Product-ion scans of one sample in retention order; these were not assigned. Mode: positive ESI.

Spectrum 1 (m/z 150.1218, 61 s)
(77.029,11)
(94.064,15)
(115.055,13)
(119.895,20)
(120.080,13)
(120.145,4)
(134.096,58)
(135.103,100)
(135.124,10)
(135.933,8)
(136.103,30)
(147.127,4)

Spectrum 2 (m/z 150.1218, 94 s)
(116.931,12)
(120.080,28)
(121.090,13)
(124.071,9)
(131.001,13)
(132.076,15)
(134.096,70)
(134.944,12)
(135.103,100)
(136.077,10)
(136.103,15)
(136.163,9)
(138.095,14)
(148.110,15)
(150.125,36)

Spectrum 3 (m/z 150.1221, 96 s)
(91.052,13)
(102.045,11)
(104.009,9)
(116.934,12)
(119.853,5)
(120.082,31)
(121.088,12)
(132.077,9)
(134.097,59)
(134.122,5)
(134.942,7)
(135.103,100)
(136.113,26)
(137.828,5)
(148.112,11)
(150.126,18)

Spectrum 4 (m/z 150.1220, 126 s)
(91.056,14)
(105.057,11)
(106.063,22)
(108.083,17)
(109.089,11)
(117.070,11)
(120.080,37)
(121.090,11)
(122.088,11)
(134.096,34)
(135.104,100)
(136.019,4)
(136.104,39)
(142.983,11)
(148.109,18)

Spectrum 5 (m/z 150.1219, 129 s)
(91.064,12)
(93.063,14)
(106.065,13)
(110.978,9)
(118.067,12)
(119.069,12)
(120.079,16)
(124.018,10)
(134.097,75)
(135.102,100)
(135.828,4)
(136.105,18)
(137.109,10)
(138.935,7)
(148.112,8)
(150.125,34)

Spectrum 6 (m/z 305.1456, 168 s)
(107.084,66)
(119.001,61)
(136.058,70)
(136.928,56)
(145.020,65)
(175.074,55)
(183.033,83)
(186.064,59)
(187.067,83)
(190.944,46)
(198.918,99)
(199.927,52)
(205.797,24)
(219.879,77)
(225.884,49)
(226.923,49)
(230.928,100)
(237.881,48)
(246.897,51)
(262.932,70)
(263.894,87)
(277.883,61)
(285.946,59)
(298.904,72)

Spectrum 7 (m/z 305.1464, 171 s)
(100.965,61)
(105.075,71)
(110.978,87)
(115.981,74)
(130.024,89)
(139.032,61)
(139.112,86)
(143.000,71)
(166.017,70)
(173.972,93)
(177.015,100)
(189.011,70)
(195.038,84)
(197.967,57)
(200.966,77)
(207.063,50)
(211.005,74)
(211.069,79)
(213.927,77)
(228.100,59)
(229.066,61)
(234.888,54)
(240.000,61)
(242.885,66)
(244.921,51)
(262.932,54)
(263.923,61)
(273.123,54)

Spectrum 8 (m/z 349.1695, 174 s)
(134.956,75)
(146.980,64)
(149.999,86)
(163.076,95)
(165.085,89)
(167.006,32)
(173.091,65)
(175.074,79)
(176.993,81)
(183.030,95)
(193.012,90)
(195.155,87)
(216.932,94)
(235.056,71)
(262.025,43)
(272.107,100)
(284.091,90)
(302.919,49)
(313.791,84)
(318.881,68)
(344.904,68)

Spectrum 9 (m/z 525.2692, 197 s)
(98.035,77)
(157.019,74)
(159.048,64)
(186.066,100)
(209.050,83)
(216.233,39)
(251.017,41)
(267.879,80)
(281.835,41)
(283.106,42)
(289.020,53)
(299.059,62)
(318.025,70)
(325.132,42)
(336.131,85)
(345.041,79)
(345.167,74)
(353.084,62)
(376.384,61)
(377.071,61)
(381.964,83)
(402.893,62)
(404.872,47)
(423.077,76)
(428.510,74)
(432.110,62)
(469.855,59)
(493.293,58)

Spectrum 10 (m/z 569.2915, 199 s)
(177.102,57)
(184.068,51)
(193.048,74)
(231.121,58)
(232.928,58)
(233.071,91)
(267.127,80)
(275.119,63)
(276.121,72)
(297.104,67)
(301.148,51)
(309.127,63)
(325.113,78)
(341.141,59)
(360.844,70)
(365.019,100)
(382.084,63)
(383.887,89)
(384.925,84)
(412.997,63)
(419.151,63)
(422.917,64)
(431.931,75)
(450.960,50)
(468.799,63)
(525.325,63)
(536.169,55)
(566.242,76)

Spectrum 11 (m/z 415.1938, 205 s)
(127.985,13)
(136.059,21)
(141.988,16)
(153.057,18)
(155.067,17)
(156.033,17)
(163.079,12)
(164.021,20)
(166.944,13)
(170.993,13)
(177.028,16)
(181.086,18)
(195.030,15)
(211.023,15)
(211.124,16)
(219.099,100)
(220.102,15)
(261.118,15)
(265.154,13)
(277.910,16)
(293.183,14)
(306.125,13)
(309.078,19)
(325.131,17)
(343.177,14)
(345.045,18)
(360.157,15)
(413.318,21)

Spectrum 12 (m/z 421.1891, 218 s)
(95.047,12)
(149.026,12)
(154.891,11)
(171.122,15)
(196.098,12)
(205.132,13)
(212.935,14)
(232.937,12)
(239.130,11)
(242.932,11)
(245.086,20)
(257.183,13)
(273.024,12)
(273.899,15)
(279.996,15)
(285.949,10)
(305.971,11)
(310.882,11)
(314.874,14)
(321.909,13)
(331.177,46)
(333.164,11)
(349.182,100)
(350.179,53)
(361.158,11)
(377.186,17)
(377.233,11)
(419.253,20)

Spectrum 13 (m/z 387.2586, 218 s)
(91.052,12)
(123.115,11)
(127.043,11)
(129.070,11)
(129.967,12)
(131.072,13)
(136.088,14)
(153.032,11)
(158.997,13)
(169.095,11)
(170.028,11)
(177.057,12)
(177.961,13)
(178.043,14)
(178.122,36)
(187.023,11)
(197.134,12)
(205.129,100)
(206.134,24)
(212.050,14)
(228.051,17)
(238.117,11)
(247.080,12)
(259.102,11)
(277.952,10)
(290.954,12)
(293.049,11)
(328.927,12)

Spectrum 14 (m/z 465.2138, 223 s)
(106.038,21)
(107.965,24)
(119.051,31)
(210.096,25)
(211.006,24)
(229.078,18)
(232.063,21)
(235.087,18)
(236.958,24)
(238.984,21)
(254.961,21)
(273.988,33)
(294.100,17)
(317.379,25)
(326.082,23)
(331.155,25)
(338.958,24)
(345.936,23)
(351.101,17)
(361.154,22)
(375.201,70)
(378.146,18)
(385.203,18)
(393.209,100)
(400.993,20)
(419.170,21)
(437.189,18)
(463.244,23)

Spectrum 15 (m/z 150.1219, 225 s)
(52.081,4)
(91.050,6)
(93.073,6)
(95.072,6)
(106.067,5)
(107.080,5)
(109.085,5)
(118.067,7)
(119.070,5)
(120.081,21)
(122.093,5)
(132.077,6)
(134.096,68)
(134.944,4)
(135.104,100)
(136.108,15)

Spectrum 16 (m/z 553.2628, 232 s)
(107.969,58)
(143.083,72)
(147.122,73)
(163.076,66)
(166.004,62)
(220.148,66)
(279.129,58)
(281.030,60)
(289.061,62)
(311.114,100)
(341.083,57)
(342.775,63)
(344.125,63)
(355.208,57)
(363.067,67)
(381.140,79)
(387.989,79)
(390.125,66)
(414.488,85)
(415.789,66)
(418.944,60)
(421.155,66)
(423.965,60)
(442.464,81)
(467.185,71)
(474.210,63)
(481.274,63)
(496.046,77)

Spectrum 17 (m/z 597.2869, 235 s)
(117.051,85)
(153.991,90)
(195.119,66)
(220.101,91)
(263.080,78)
(269.131,81)
(275.090,78)
(279.115,74)
(287.158,69)
(298.928,78)
(309.123,76)
(309.155,72)
(314.140,74)
(322.788,67)
(360.051,74)
(367.128,85)
(383.030,67)
(459.507,72)
(484.216,78)
(486.417,83)
(508.853,71)
(509.127,91)
(513.181,67)
(519.820,78)
(525.289,67)
(551.198,100)
(590.821,71)
(595.246,88)

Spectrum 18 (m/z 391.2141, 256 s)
(101.063,5)
(109.066,4)
(154.948,4)
(177.088,100)
(178.090,14)
(191.077,4)
(192.896,4)
(207.098,34)
(208.013,4)
(208.100,10)
(223.132,4)
(253.134,9)
(291.064,5)
(329.195,6)
(353.050,4)
(359.244,5)
(361.280,7)
(391.209,5)

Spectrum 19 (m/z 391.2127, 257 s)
(105.071,5)
(125.064,5)
(143.085,5)
(146.036,6)
(167.031,10)
(167.060,5)
(177.088,100)
(178.092,25)
(179.089,6)
(191.086,5)
(199.106,5)
(200.073,5)
(207.097,32)
(208.099,7)
(209.076,5)
(219.151,8)
(221.118,5)
(223.117,6)
(227.037,7)
(230.091,5)
(254.161,5)
(266.136,5)
(275.021,6)
(299.166,6)
(303.159,5)
(322.113,5)
(324.994,6)
(389.248,5)

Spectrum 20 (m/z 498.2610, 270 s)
(104.106,30)
(122.103,21)
(125.002,22)
(133.069,25)
(173.080,15)
(184.072,100)
(185.077,15)
(195.099,15)
(203.057,15)
(215.110,19)
(255.126,15)
(258.129,16)
(275.119,17)
(297.207,15)
(307.149,18)
(307.174,15)
(311.145,18)
(315.202,17)
(320.161,16)
(323.092,16)
(324.115,18)
(327.143,18)
(329.140,21)
(360.923,17)
(420.974,15)
(450.271,17)
(462.674,15)
(481.267,16)

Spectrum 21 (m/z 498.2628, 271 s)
(104.108,11)
(169.020,12)
(184.073,100)
(187.145,10)
(189.012,13)
(229.997,11)
(234.132,11)
(236.140,11)
(239.055,13)
(239.098,11)
(252.017,11)
(257.187,12)
(258.040,12)
(258.113,12)
(267.043,10)
(276.935,12)
(309.200,13)
(313.058,12)
(319.144,11)
(328.134,12)
(332.158,11)
(349.931,17)
(351.015,11)
(365.152,12)
(376.067,10)
(409.152,10)
(421.145,11)
(435.197,11)

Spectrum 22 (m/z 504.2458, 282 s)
(59.991,50)
(103.011,32)
(139.072,43)
(180.974,28)
(190.048,28)
(196.071,52)
(215.055,28)
(219.139,28)
(227.138,30)
(257.107,28)
(265.111,33)
(291.121,32)
(296.158,35)
(299.169,28)
(305.133,100)
(307.156,34)
(310.209,33)
(312.154,33)
(327.287,37)
(365.015,28)
(370.120,32)
(377.225,35)
(384.980,32)
(412.795,30)
(443.238,31)
(445.207,39)
(468.233,63)
(486.254,46)

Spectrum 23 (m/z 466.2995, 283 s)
(123.082,14)
(143.089,17)
(145.099,14)
(147.116,15)
(157.100,20)
(158.081,26)
(159.117,17)
(175.147,16)
(183.114,19)
(201.160,17)
(209.131,51)
(210.133,17)
(213.161,30)
(217.153,17)
(223.149,15)
(225.163,20)
(227.144,78)
(227.176,21)
(242.195,14)
(243.176,16)
(293.220,15)
(302.182,20)
(319.239,70)
(320.250,18)
(337.252,100)
(338.256,29)
(412.284,86)
(413.287,40)

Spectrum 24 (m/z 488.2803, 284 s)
(133.062,54)
(135.081,57)
(150.065,51)
(157.061,53)
(165.090,58)
(171.071,61)
(177.086,50)
(185.053,52)
(187.102,62)
(208.091,65)
(220.932,65)
(226.118,55)
(242.037,51)
(243.047,50)
(259.122,50)
(273.117,52)
(307.032,52)
(309.194,59)
(328.957,62)
(339.112,57)
(342.131,58)
(348.210,55)
(371.171,59)
(373.229,58)
(413.267,100)
(414.845,53)
(431.283,65)
(470.287,86)

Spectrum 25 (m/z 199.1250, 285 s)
(93.077,14)
(96.939,20)
(97.065,32)
(98.973,16)
(104.906,17)
(105.069,40)
(107.051,22)
(109.064,19)
(111.045,100)
(112.046,15)
(115.057,18)
(117.072,21)
(119.086,16)
(121.101,15)
(122.071,14)
(125.060,81)
(126.060,18)
(135.080,58)
(148.083,16)
(150.957,18)
(156.963,21)
(166.965,20)
(174.900,14)
(176.991,15)
(178.023,18)
(178.977,16)
(183.031,16)
(189.076,18)

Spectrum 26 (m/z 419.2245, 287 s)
(107.088,12)
(112.048,13)
(121.061,11)
(159.086,12)
(180.100,12)
(184.079,13)
(203.139,12)
(211.052,12)
(215.058,12)
(217.041,11)
(217.103,13)
(221.115,100)
(222.117,20)
(227.112,12)
(239.127,17)
(247.123,12)
(250.110,15)
(267.134,17)
(291.169,11)
(320.223,14)
(323.078,15)
(333.201,11)
(341.061,12)
(353.144,12)
(358.848,11)
(370.125,11)
(372.183,12)
(417.252,11)

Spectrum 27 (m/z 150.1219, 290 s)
(103.055,8)
(107.076,7)
(117.070,4)
(120.081,30)
(122.095,4)
(134.096,56)
(134.939,4)
(135.103,100)
(136.106,22)

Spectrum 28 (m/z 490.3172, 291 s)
(95.086,31)
(104.110,39)
(109.099,31)
(119.086,46)
(120.095,29)
(133.102,29)
(135.113,53)
(136.060,30)
(155.067,39)
(156.003,32)
(173.089,29)
(198.009,31)
(202.150,34)
(215.151,41)
(241.138,58)
(271.104,45)
(272.909,33)
(274.255,28)
(276.230,34)
(282.062,32)
(292.257,100)
(339.060,29)
(349.198,32)
(350.989,31)
(353.162,30)
(373.185,46)
(374.198,43)
(488.287,46)

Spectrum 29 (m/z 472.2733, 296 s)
(106.077,13)
(111.081,13)
(122.097,15)
(127.075,14)
(134.102,12)
(136.061,100)
(137.066,14)
(147.084,16)
(159.071,16)
(167.009,15)
(172.093,16)
(181.156,13)
(185.099,16)
(192.012,13)
(195.066,12)
(205.130,13)
(210.085,17)
(223.111,18)
(233.147,13)
(235.069,13)
(235.179,15)
(245.121,16)
(269.086,13)
(352.838,13)
(363.185,15)
(377.045,21)
(379.158,14)
(399.123,15)

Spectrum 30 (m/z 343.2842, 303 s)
(97.067,11)
(101.947,13)
(104.074,10)
(105.069,10)
(109.103,19)
(113.063,13)
(122.073,15)
(131.083,11)
(139.029,10)
(143.082,16)
(147.081,12)
(153.091,10)
(155.084,11)
(157.011,10)
(159.080,11)
(163.106,13)
(179.080,12)
(189.124,10)
(197.136,11)
(208.960,13)
(240.230,100)
(242.231,13)
(242.922,10)
(254.144,12)
(254.875,14)
(259.067,12)
(263.186,10)
(287.904,11)

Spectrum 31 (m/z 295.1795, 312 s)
(93.073,15)
(95.082,14)
(100.115,13)
(109.062,12)
(111.045,14)
(119.084,13)
(121.090,11)
(123.042,14)
(129.070,12)
(133.101,28)
(135.083,16)
(137.059,100)
(141.076,14)
(148.034,12)
(149.096,12)
(150.133,16)
(152.003,14)
(154.132,12)
(159.118,23)
(161.130,15)
(163.117,21)
(172.035,20)
(189.130,13)
(227.094,14)
(230.961,13)
(239.123,12)
(243.106,11)
(291.196,12)

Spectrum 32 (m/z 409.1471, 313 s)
(105.051,81)
(120.021,87)
(124.950,85)
(127.057,81)
(131.978,90)
(133.102,100)
(135.000,83)
(136.928,78)
(148.080,72)
(161.133,77)
(163.142,83)
(180.113,80)
(182.998,87)
(183.060,85)
(199.005,88)
(206.068,94)
(219.075,75)
(221.041,75)
(251.181,97)
(279.052,83)
(282.062,85)
(291.033,94)
(299.118,78)
(322.131,83)
(325.170,87)
(349.127,78)
(349.185,94)
(351.012,83)

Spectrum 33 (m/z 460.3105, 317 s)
(116.079,9)
(118.089,11)
(119.044,9)
(119.081,9)
(122.060,9)
(123.078,10)
(127.034,10)
(137.135,10)
(140.109,12)
(147.028,11)
(151.152,11)
(153.086,10)
(154.090,12)
(161.135,11)
(183.192,10)
(200.084,9)
(223.087,12)
(223.147,9)
(233.086,10)
(245.225,10)
(250.250,21)
(251.244,10)
(263.260,10)
(267.039,10)
(280.263,100)
(281.267,23)
(323.285,9)
(392.916,9)

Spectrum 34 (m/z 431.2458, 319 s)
(95.049,77)
(103.051,88)
(133.096,100)
(151.013,85)
(151.037,74)
(153.057,85)
(158.960,88)
(175.108,75)
(181.121,86)
(187.113,89)
(207.092,85)
(219.060,100)
(233.052,98)
(239.178,89)
(241.183,89)
(245.059,97)
(248.909,86)
(249.974,75)
(251.083,86)
(274.922,86)
(277.183,75)
(292.903,80)
(332.184,82)
(343.214,95)
(356.901,80)
(370.147,92)
(373.174,86)
(395.160,89)

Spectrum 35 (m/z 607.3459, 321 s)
(107.966,47)
(119.046,57)
(157.099,50)
(171.055,56)
(183.100,50)
(208.107,50)
(240.920,50)
(253.102,53)
(265.134,48)
(272.295,47)
(293.108,52)
(311.933,52)
(313.132,49)
(319.002,51)
(335.245,48)
(345.045,46)
(351.202,46)
(355.072,100)
(369.286,52)
(374.151,47)
(425.122,53)
(449.246,56)
(475.228,48)
(481.226,46)
(559.213,50)
(563.301,56)
(605.322,51)
(605.365,71)

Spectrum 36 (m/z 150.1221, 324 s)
(120.081,18)
(121.084,4)
(134.096,51)
(135.104,100)
(136.108,8)

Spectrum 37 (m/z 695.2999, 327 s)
(105.071,71)
(133.108,79)
(149.096,56)
(181.912,100)
(184.075,77)
(195.027,62)
(206.998,62)
(228.981,92)
(229.099,62)
(272.025,60)
(295.156,69)
(309.116,71)
(319.205,67)
(335.136,82)
(357.164,62)
(359.123,57)
(360.270,60)
(373.189,60)
(381.136,62)
(419.857,56)
(423.166,69)
(424.211,62)
(427.254,74)
(440.799,55)
(461.186,67)
(495.302,54)
(527.202,60)
(567.830,72)

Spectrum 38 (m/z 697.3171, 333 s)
(117.092,79)
(123.087,100)
(123.938,89)
(145.049,63)
(158.965,62)
(191.114,72)
(199.056,100)
(205.118,69)
(219.101,63)
(223.129,76)
(234.093,75)
(237.219,66)
(265.121,76)
(269.181,73)
(287.158,65)
(288.922,76)
(289.074,79)
(291.156,62)
(295.153,87)
(305.113,80)
(317.065,75)
(320.212,63)
(337.191,69)
(399.187,68)
(437.226,80)
(610.385,80)
(660.098,86)
(694.450,65)

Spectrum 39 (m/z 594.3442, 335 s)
(102.049,19)
(104.105,19)
(118.082,20)
(132.105,38)
(133.105,18)
(161.097,18)
(174.098,20)
(199.036,24)
(233.132,20)
(263.054,24)
(277.180,20)
(281.037,24)
(294.151,20)
(306.150,21)
(327.125,21)
(345.060,19)
(346.186,23)
(349.161,21)
(382.197,18)
(388.199,30)
(399.222,20)
(402.265,19)
(412.225,23)
(428.227,100)
(429.232,55)
(463.235,22)
(467.705,22)
(594.348,19)

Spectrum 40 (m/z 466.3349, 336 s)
(95.094,20)
(107.971,21)
(135.117,19)
(147.086,18)
(157.046,22)
(171.115,18)
(179.011,17)
(179.070,27)
(179.107,17)
(184.074,100)
(185.071,21)
(213.043,17)
(221.076,22)
(222.057,19)
(223.093,17)
(226.084,17)
(227.190,19)
(235.020,24)
(271.094,20)
(277.167,19)
(289.020,19)
(295.067,19)
(318.114,20)
(336.693,21)
(360.912,19)
(377.222,18)
(450.208,22)
(466.331,19)

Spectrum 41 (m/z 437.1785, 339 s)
(111.078,41)
(113.025,36)
(121.100,40)
(133.105,34)
(149.057,45)
(157.066,38)
(181.096,43)
(183.073,34)
(203.025,39)
(209.129,42)
(211.141,36)
(213.048,33)
(213.161,33)
(215.054,35)
(235.147,34)
(247.131,36)
(279.151,34)
(295.052,35)
(299.961,39)
(303.121,100)
(304.130,40)
(316.210,37)
(322.662,36)
(344.084,40)
(370.131,40)
(399.273,40)
(428.195,38)
(435.175,35)

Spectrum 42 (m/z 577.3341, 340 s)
(109.103,63)
(111.043,68)
(118.086,51)
(133.025,58)
(184.072,100)
(185.074,52)
(195.180,65)
(203.025,53)
(207.098,52)
(227.133,63)
(235.129,53)
(250.109,54)
(257.082,63)
(283.032,53)
(291.135,68)
(323.070,52)
(353.181,52)
(365.110,52)
(391.123,69)
(395.247,57)
(397.819,54)
(400.073,80)
(402.229,54)
(410.941,52)
(457.360,52)
(465.847,61)
(468.661,64)
(545.299,53)

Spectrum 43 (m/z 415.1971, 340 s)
(107.087,11)
(107.971,11)
(119.085,100)
(120.089,16)
(129.027,11)
(135.079,46)
(147.084,14)
(151.152,11)
(166.910,10)
(178.974,12)
(188.911,10)
(189.012,15)
(196.955,12)
(200.202,11)
(208.935,11)
(230.018,13)
(231.103,11)
(235.077,14)
(267.176,10)
(275.060,10)
(284.981,10)
(286.100,12)
(287.057,10)
(300.872,10)
(305.954,11)
(310.037,12)
(334.895,11)
(341.134,10)

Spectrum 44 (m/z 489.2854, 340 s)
(99.048,69)
(105.067,82)
(141.064,72)
(175.076,69)
(201.026,86)
(215.148,72)
(219.107,76)
(231.103,76)
(237.166,72)
(252.147,87)
(265.195,71)
(271.146,100)
(276.183,78)
(281.992,76)
(286.084,94)
(291.196,86)
(307.041,89)
(311.128,82)
(321.295,90)
(379.188,78)
(381.256,90)
(391.163,72)
(395.247,69)
(444.198,69)
(447.156,76)
(450.263,83)
(486.250,71)
(487.194,78)

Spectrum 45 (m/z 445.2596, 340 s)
(95.086,53)
(99.082,57)
(111.079,50)
(119.083,41)
(144.104,45)
(145.099,100)
(163.010,49)
(164.046,41)
(165.128,52)
(184.079,43)
(191.073,55)
(199.036,67)
(205.186,44)
(219.095,51)
(227.124,49)
(227.178,47)
(234.093,41)
(247.241,44)
(267.186,54)
(272.074,47)
(287.135,50)
(306.748,60)
(323.260,41)
(346.170,46)
(367.274,51)
(372.886,43)
(375.189,49)
(385.257,44)

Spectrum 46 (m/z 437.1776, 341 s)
(112.029,69)
(143.102,80)
(151.039,80)
(153.066,68)
(153.125,71)
(157.098,71)
(169.119,68)
(171.117,71)
(172.079,71)
(191.081,71)
(207.025,68)
(209.978,83)
(220.757,71)
(222.894,75)
(223.143,67)
(229.069,83)
(229.162,65)
(233.148,69)
(277.077,75)
(303.122,67)
(309.092,71)
(309.162,67)
(331.183,79)
(335.183,100)
(349.257,93)
(362.108,68)
(375.152,89)
(389.201,77)

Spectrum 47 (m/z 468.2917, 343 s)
(86.095,6)
(104.107,41)
(122.070,9)
(123.035,7)
(125.002,7)
(137.056,6)
(147.115,7)
(152.982,8)
(159.118,7)
(173.033,9)
(175.150,7)
(184.073,100)
(185.075,19)
(207.118,8)
(209.159,6)
(251.146,6)
(258.109,9)
(276.028,8)
(285.241,17)
(286.248,7)
(295.083,7)
(298.123,7)
(307.240,10)
(312.336,6)
(316.908,7)
(333.178,7)
(353.236,9)
(363.909,8)

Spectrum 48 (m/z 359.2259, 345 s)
(93.069,47)
(95.047,41)
(109.064,52)
(112.990,100)
(113.994,51)
(119.018,53)
(119.086,53)
(131.002,46)
(132.088,48)
(135.002,44)
(144.063,64)
(145.097,49)
(156.035,59)
(157.016,53)
(162.942,42)
(163.013,60)
(166.029,47)
(187.051,41)
(189.092,44)
(191.065,42)
(215.035,57)
(233.035,63)
(234.041,43)
(241.932,50)
(268.130,45)
(311.059,99)
(319.024,58)
(349.072,42)

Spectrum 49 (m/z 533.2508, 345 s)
(144.082,71)
(158.998,84)
(178.091,86)
(190.996,78)
(212.007,65)
(229.042,62)
(236.138,73)
(248.078,76)
(249.179,72)
(251.071,90)
(258.168,76)
(271.091,70)
(275.166,67)
(307.115,62)
(313.104,71)
(314.155,65)
(318.238,68)
(323.010,84)
(333.172,100)
(355.155,67)
(356.157,63)
(370.166,67)
(388.346,65)
(409.261,85)
(447.241,73)
(452.246,68)
(463.184,72)
(481.213,75)

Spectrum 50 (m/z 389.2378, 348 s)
(107.049,89)
(125.000,62)
(126.020,62)
(139.036,82)
(142.997,85)
(149.130,68)
(156.093,75)
(182.108,72)
(184.074,75)
(188.917,72)
(189.160,91)
(193.059,91)
(208.090,86)
(213.040,92)
(226.986,91)
(227.112,68)
(233.077,97)
(234.093,91)
(247.082,69)
(249.138,68)
(273.153,65)
(303.124,78)
(320.244,97)
(324.019,68)
(330.210,100)
(379.111,75)
(379.192,92)
(387.272,65)

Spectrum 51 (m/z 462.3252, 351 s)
(104.107,100)
(105.112,16)
(123.040,12)
(123.078,14)
(132.105,16)
(133.023,14)
(134.102,14)
(143.102,14)
(157.084,12)
(160.114,12)
(171.112,14)
(184.076,13)
(198.060,17)
(200.045,14)
(214.920,12)
(219.069,17)
(233.138,12)
(245.068,13)
(251.029,14)
(257.123,12)
(295.159,14)
(341.292,12)
(348.941,13)
(377.125,14)
(377.160,16)
(379.196,16)
(445.260,13)
(459.350,18)

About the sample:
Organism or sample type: Acropora yongei
Acquired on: maXis
This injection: method: C18 UPLC, positive ESI, maXis Q-TOF; extract: 70% methanol; material: coral tissue extract
Title: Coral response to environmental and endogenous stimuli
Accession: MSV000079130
